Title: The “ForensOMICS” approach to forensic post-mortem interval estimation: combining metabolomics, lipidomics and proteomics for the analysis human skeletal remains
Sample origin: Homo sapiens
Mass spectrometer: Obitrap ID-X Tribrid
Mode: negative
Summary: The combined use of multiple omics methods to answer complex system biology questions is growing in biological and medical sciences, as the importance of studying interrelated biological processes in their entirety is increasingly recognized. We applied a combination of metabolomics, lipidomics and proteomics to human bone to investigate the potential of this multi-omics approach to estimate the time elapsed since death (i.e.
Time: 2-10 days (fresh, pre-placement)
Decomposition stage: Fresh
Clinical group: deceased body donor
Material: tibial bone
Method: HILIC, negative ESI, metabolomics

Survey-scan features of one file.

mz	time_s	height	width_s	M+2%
564.547	167	5.7e4	7	-
762.292	167	4.4e4	2	-
475.341	167	1.7e5	3	-
620.323	167	1.5e5	4	-
993.590	167	1.3e5	3	-
766.304	167	1.2e5	6	-
697.270	167	1.1e5	3	-
710.290	167	1.1e5	6	-
473.304	167	1.0e5	8	-
834.291	167	9.7e4	7	-
649.442	167	8.9e4	9	-
551.393	167	8.9e4	21	-
988.984	167	7.4e4	4	-
395.242	167	7.1e4	3	-
746.527	167	5.9e4	6	-
427.341	167	5.4e4	4	-
560.329	167	5.4e4	3	-
874.609	167	5.3e4	5	-
1113.016	167	5.3e4	3	-
452.310	167	4.8e4	6	-
373.261	167	4.4e4	3	-
841.562	167	4.4e4	11	-
453.357	168	2.3e5	4	-
383.290	168	2.2e5	5	-
553.409	168	2.1e5	5	-
833.575	168	1.7e5	9	-
698.317	168	1.2e5	6	-
600.374	168	1.1e5	20	-
439.341	168	1.1e5	7	-
1159.708	168	1.0e5	4	-
875.528	168	9.9e4	4	-
731.440	168	8.9e4	16	-
837.570	168	8.2e4	4	-
763.573	168	7.8e4	12	-
692.480	168	7.6e4	9	-
839.583	168	7.3e4	3	-
871.592	168	7.0e4	8	-
527.393	168	7.0e4	5	-
908.295	168	7.0e4	6	-
479.336	168	7.0e4	10	-
721.487	168	6.7e4	11	-
383.315	168	6.6e4	5	-
573.361	168	6.5e4	9	-
572.345	168	6.4e4	10	-
642.377	168	6.2e4	15	-
469.127	168	6.1e4	11	-
880.619	168	6.0e4	3	-
663.537	168	5.6e4	5	-
864.588	168	5.5e4	14	-
561.378	168	5.3e4	3	-
699.500	168	5.2e4	7	-
457.351	168	5.2e4	5	-
775.533	168	5.0e4	16	-
806.624	168	4.8e4	12	-
787.533	168	4.6e4	4	-
843.579	168	4.5e4	6	-
533.290	168	4.5e4	6	-
554.369	168	4.4e4	3	-
870.597	168	4.4e4	11	-
790.552	168	4.4e4	12	-
374.290	168	4.3e4	6	-
821.612	169	2.0e5	5	-
795.560	169	2.0e5	6	-
564.264	169	1.6e5	6	-
847.590	169	1.5e5	29	-
599.378	169	1.3e5	5	-
469.351	169	1.2e5	7	-
565.445	169	1.1e5	12	-
562.385	169	1.0e5	4	-
701.592	169	9.6e4	3	-
531.350	169	6.7e4	7	-
893.632	169	6.0e4	11	-
831.559	169	5.7e4	9	-
572.210	169	5.6e4	6	-
411.321	169	5.4e4	5	-
375.256	169	5.3e4	11	-
846.264	169	5.1e4	6	-
889.600	169	5.0e4	11	-
867.577	169	5.0e4	8	-
821.575	169	2.1e5	9	-
840.308	169	1.5e5	7	-
694.495	169	1.2e5	9	-
613.393	169	1.2e5	7	-
440.282	169	1.2e5	5	-
482.358	169	1.1e5	6	-
450.297	169	1.1e5	6	-
845.575	169	1.1e5	14	-
406.269	169	8.8e4	8	-
557.367	169	8.8e4	7	-
353.162	169	7.8e4	5	-
373.239	169	7.7e4	3	-
1111.002	169	7.5e4	4	-
422.111	169	7.0e4	12	-
877.601	169	6.9e4	8	-
509.383	169	6.7e4	7	-
679.441	169	6.5e4	9	-
377.299	169	6.5e4	9	-
779.528	169	6.3e4	10	-
773.485	169	5.7e4	13	-
579.410	169	5.3e4	4	-
